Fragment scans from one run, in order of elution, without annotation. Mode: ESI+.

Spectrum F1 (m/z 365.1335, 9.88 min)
m/z (Th) | Intensity
---: | ---:
90.9765 | 48
158.9637 | 45
159.9638 | 17
162.9974 | 11
226.9510 | 55
230.9837 | 11
233.1107 | 11
264.1687 | 10
363.1761 | 13
365.1325 | 100

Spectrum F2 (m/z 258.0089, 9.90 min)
m/z (Th) | Intensity
---: | ---:
90.9763 | 100
104.0087 | 34
105.0025 | 7
118.0348 | 8
144.0602 | 8
146.0716 | 7
190.0202 | 40
199.0493 | 7
200.0858 | 7
216.1220 | 9

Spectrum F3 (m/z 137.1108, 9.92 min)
m/z (Th) | Intensity
---: | ---:
94.0633 | 35
109.0756 | 100
119.0594 | 51
121.0695 | 41
133.9734 | 43

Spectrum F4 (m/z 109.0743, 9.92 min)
m/z (Th) | Intensity
---: | ---:
92.0501 | 9
109.0735 | 100

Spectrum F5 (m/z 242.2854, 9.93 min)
m/z (Th) | Intensity
---: | ---:
100.9092 | 5
109.0763 | 6
157.9332 | 4
174.9825 | 7
179.9812 | 4
186.2156 | 4
216.1247 | 5
242.2864 | 100

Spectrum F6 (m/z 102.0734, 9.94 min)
m/z (Th) | Intensity
---: | ---:
100.9478 | 3
101.0693 | 100
102.0736 | 11
102.0885 | 6
102.1264 | 17

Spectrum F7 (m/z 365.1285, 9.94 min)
m/z (Th) | Intensity
---: | ---:
101.0719 | 23
104.0054 | 22
153.0911 | 21
158.9671 | 100
161.0267 | 33
226.9473 | 38
321.9980 | 30
363.1679 | 26
363.2072 | 37
363.2534 | 28

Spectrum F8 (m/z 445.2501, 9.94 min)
m/z (Th) | Intensity
---: | ---:
90.9820 | 33
123.0418 | 16
224.1181 | 15
234.0241 | 16
311.1455 | 16
318.9850 | 15
399.2372 | 49
442.3877 | 14
443.2230 | 35
443.3362 | 100

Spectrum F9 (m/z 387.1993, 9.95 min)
m/z (Th) | Intensity
---: | ---:
137.0617 | 9
152.0073 | 8
283.1553 | 9
341.1926 | 17
385.1056 | 9
385.1751 | 10
385.2040 | 15
385.2556 | 38
385.2838 | 21
387.1975 | 100

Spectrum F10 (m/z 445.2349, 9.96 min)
m/z (Th) | Intensity
---: | ---:
158.9604 | 6
179.0685 | 7
263.9582 | 14
326.9895 | 6
356.4123 | 8
399.2330 | 18
428.1716 | 6
443.3028 | 14
443.3379 | 67
445.2354 | 100

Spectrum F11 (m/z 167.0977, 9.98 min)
m/z (Th) | Intensity
---: | ---:
123.1083 | 4
124.0860 | 100
125.0717 | 7
125.0858 | 5
149.0866 | 9
151.0102 | 5

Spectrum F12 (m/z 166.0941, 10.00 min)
m/z (Th) | Intensity
---: | ---:
83.0584 | 7
84.0452 | 9
124.0863 | 87
125.0832 | 14
148.0895 | 9
166.0979 | 100

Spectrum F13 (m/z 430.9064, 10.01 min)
m/z (Th) | Intensity
---: | ---:
90.9758 | 15
158.9654 | 17
226.9240 | 10
226.9535 | 100
294.9338 | 9
343.1890 | 10
345.1530 | 8
361.1634 | 11
428.3035 | 26
429.2834 | 50

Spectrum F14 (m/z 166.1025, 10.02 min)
m/z (Th) | Intensity
---: | ---:
124.0871 | 100
125.0732 | 6
125.0894 | 6
148.0882 | 6
149.0836 | 4

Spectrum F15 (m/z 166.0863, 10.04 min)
m/z (Th) | Intensity
---: | ---:
123.0886 | 5
124.0863 | 100
125.0721 | 12
148.0888 | 9
149.0802 | 4

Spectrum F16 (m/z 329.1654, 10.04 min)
m/z (Th) | Intensity
---: | ---:
90.9756 | 100
124.0852 | 41
158.9511 | 49
183.0621 | 73
255.1206 | 60
261.1123 | 35
270.1046 | 41
283.1518 | 73
327.1333 | 40
327.1694 | 48

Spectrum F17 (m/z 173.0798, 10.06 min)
m/z (Th) | Intensity
---: | ---:
130.0597 | 12
131.0786 | 6
134.0941 | 8
156.0349 | 9
173.0766 | 100

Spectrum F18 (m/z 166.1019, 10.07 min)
m/z (Th) | Intensity
---: | ---:
84.0429 | 13
107.0595 | 5
124.0865 | 100
125.0847 | 6
149.0818 | 4

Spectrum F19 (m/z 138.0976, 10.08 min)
m/z (Th) | Intensity
---: | ---:
84.0457 | 100

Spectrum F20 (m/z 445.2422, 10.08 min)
m/z (Th) | Intensity
---: | ---:
90.9762 | 10
137.0941 | 5
158.9549 | 11
221.1208 | 7
226.9482 | 14
295.1702 | 6
399.2323 | 12
443.2821 | 20
443.3303 | 43
445.2372 | 100

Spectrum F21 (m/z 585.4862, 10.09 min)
m/z (Th) | Intensity
---: | ---:
233.0298 | 17
386.9573 | 14
389.8962 | 12
399.9277 | 13
495.4413 | 17
582.3682 | 100
582.8699 | 49
583.3066 | 13
583.3943 | 48
585.4779 | 53

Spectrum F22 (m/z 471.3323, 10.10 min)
m/z (Th) | Intensity
---: | ---:
103.0171 | 8
182.0840 | 7
191.0112 | 6
281.1342 | 6
296.9046 | 7
337.0063 | 7
352.9836 | 8
407.0137 | 6
411.2143 | 6
471.3290 | 100

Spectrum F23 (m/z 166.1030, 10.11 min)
m/z (Th) | Intensity
---: | ---:
83.0573 | 9
124.0866 | 100
125.0565 | 7
125.0781 | 8
148.0875 | 9

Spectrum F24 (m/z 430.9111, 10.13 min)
m/z (Th) | Intensity
---: | ---:
90.9744 | 14
158.9686 | 24
170.0273 | 13
213.9871 | 11
226.9507 | 100
357.1408 | 11
428.1999 | 17
428.3087 | 12
429.2806 | 53
429.3241 | 43

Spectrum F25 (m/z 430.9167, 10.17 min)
m/z (Th) | Intensity
---: | ---:
90.9775 | 32
158.9629 | 21
226.9520 | 100
257.1282 | 9
303.9462 | 10
343.9407 | 9
428.2854 | 14
428.3103 | 17
429.2802 | 63
429.3707 | 12

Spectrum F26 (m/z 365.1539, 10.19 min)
m/z (Th) | Intensity
---: | ---:
90.9766 | 100
158.9637 | 52
197.0807 | 16
226.9524 | 43
227.9581 | 21
230.9888 | 24
237.1108 | 14
249.1087 | 13
324.8051 | 15
363.1846 | 28

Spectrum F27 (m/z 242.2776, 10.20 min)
m/z (Th) | Intensity
---: | ---:
85.1012 | 100
87.9765 | 54
102.9154 | 92
152.9613 | 54
182.0551 | 76
186.0935 | 54
198.0300 | 59
203.0843 | 92
212.1408 | 51
225.1540 | 62

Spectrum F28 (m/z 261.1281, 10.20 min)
m/z (Th) | Intensity
---: | ---:
90.9755 | 9
126.0261 | 10
161.0939 | 6
203.1550 | 6
218.0107 | 4
218.1720 | 6
219.1745 | 5
235.0270 | 9
259.1248 | 5
261.1313 | 100

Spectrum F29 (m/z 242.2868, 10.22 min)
m/z (Th) | Intensity
---: | ---:
85.1012 | 5
87.9818 | 5
107.9662 | 5
147.0967 | 4
161.1108 | 5
173.9891 | 5
183.0885 | 3
184.9841 | 4
195.9689 | 8
242.2829 | 100

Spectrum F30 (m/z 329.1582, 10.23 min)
m/z (Th) | Intensity
---: | ---:
86.9924 | 8
90.9770 | 20
104.9975 | 5
136.0771 | 5
158.9661 | 7
198.0872 | 9
207.1179 | 9
286.9528 | 5
327.1722 | 6
329.1549 | 100

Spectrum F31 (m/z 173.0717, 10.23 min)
m/z (Th) | Intensity
---: | ---:
130.0610 | 100

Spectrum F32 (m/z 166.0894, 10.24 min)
m/z (Th) | Intensity
---: | ---:
124.0867 | 100
125.0808 | 5
148.0878 | 4

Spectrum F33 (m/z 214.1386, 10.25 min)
m/z (Th) | Intensity
---: | ---:
116.0544 | 82
152.9650 | 86
171.1015 | 73
172.0731 | 100
175.1171 | 91
182.0890 | 82
184.1097 | 91

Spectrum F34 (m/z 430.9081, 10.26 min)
m/z (Th) | Intensity
---: | ---:
90.9740 | 17
158.9654 | 37
169.0384 | 9
226.9169 | 20
226.9494 | 100
227.9616 | 13
363.1909 | 11
428.3079 | 33
429.2303 | 10
429.2919 | 38

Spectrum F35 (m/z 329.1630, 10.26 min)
m/z (Th) | Intensity
---: | ---:
90.9754 | 100
137.0563 | 21
148.0125 | 20
149.0637 | 16
158.9643 | 54
183.0672 | 31
193.0756 | 31
207.1240 | 24
283.1474 | 16
327.2332 | 28

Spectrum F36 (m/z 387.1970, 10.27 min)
m/z (Th) | Intensity
---: | ---:
169.0311 | 10
170.0323 | 6
184.8909 | 10
191.0156 | 7
255.1142 | 12
283.1549 | 8
341.2002 | 19
385.1852 | 16
385.2594 | 15
387.1990 | 100

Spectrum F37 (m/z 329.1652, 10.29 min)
m/z (Th) | Intensity
---: | ---:
87.9737 | 47
90.9787 | 88
123.9437 | 47
149.0591 | 53
197.0768 | 100
213.9882 | 55
255.1266 | 67
259.0844 | 48
283.1492 | 98
308.0462 | 52

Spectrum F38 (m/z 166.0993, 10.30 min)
m/z (Th) | Intensity
---: | ---:
124.0864 | 66
125.0729 | 3
125.0937 | 3
148.0899 | 4
166.0976 | 100

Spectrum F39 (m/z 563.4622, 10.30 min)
m/z (Th) | Intensity
---: | ---:
226.9541 | 8
233.0257 | 9
362.9260 | 7
515.3215 | 9
560.3915 | 23
560.5095 | 23
561.2384 | 9
561.3234 | 100
561.5322 | 12
563.4655 | 37

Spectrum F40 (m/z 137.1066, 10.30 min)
m/z (Th) | Intensity
---: | ---:
122.0885 | 8
137.1071 | 100

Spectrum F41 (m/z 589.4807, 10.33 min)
m/z (Th) | Intensity
---: | ---:
235.9615 | 20
315.1884 | 9
321.9145 | 10
368.9780 | 9
377.1755 | 9
461.0269 | 9
473.4804 | 9
587.4523 | 15
587.5511 | 100
589.4791 | 20

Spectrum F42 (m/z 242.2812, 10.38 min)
m/z (Th) | Intensity
---: | ---:
85.0983 | 16
90.9739 | 7
107.9664 | 4
120.0715 | 4
152.9655 | 11
162.0646 | 8
162.1124 | 5
242.2841 | 100

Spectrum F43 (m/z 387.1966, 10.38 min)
m/z (Th) | Intensity
---: | ---:
123.0875 | 40
167.7903 | 43
191.0208 | 64
231.0285 | 38
233.0046 | 37
329.1493 | 41
341.1949 | 53
385.1821 | 67
385.2542 | 100
385.2928 | 84

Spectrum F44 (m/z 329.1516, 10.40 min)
m/z (Th) | Intensity
---: | ---:
90.9771 | 100
133.0408 | 28
137.0580 | 40
138.0670 | 28
158.9534 | 41
165.1075 | 29
183.0691 | 46
283.1393 | 50
327.1783 | 49
327.2191 | 55

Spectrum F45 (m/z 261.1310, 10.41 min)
m/z (Th) | Intensity
---: | ---:
90.9760 | 28
126.0272 | 19
148.0090 | 9
158.9635 | 8
165.0722 | 7
178.1257 | 6
202.1317 | 7
216.1228 | 6
221.1530 | 6
261.1299 | 100

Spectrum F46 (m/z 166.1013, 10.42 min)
m/z (Th) | Intensity
---: | ---:
84.0425 | 7
107.0600 | 6
124.0863 | 100
125.0738 | 6
148.0881 | 5
166.0975 | 82

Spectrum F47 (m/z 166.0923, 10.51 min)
m/z (Th) | Intensity
---: | ---:
84.0399 | 4
124.0869 | 100
125.0723 | 8
148.0912 | 9

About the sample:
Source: Homo sapiens
Instrument: impact
Sample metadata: extract: ethanol-water (9:1); time: day 2; material: feces; clinical group: healthy; method: C18 reverse phase, ESI positive, Maxis Impact HD
Data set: Malawi Legume Study
MassIVE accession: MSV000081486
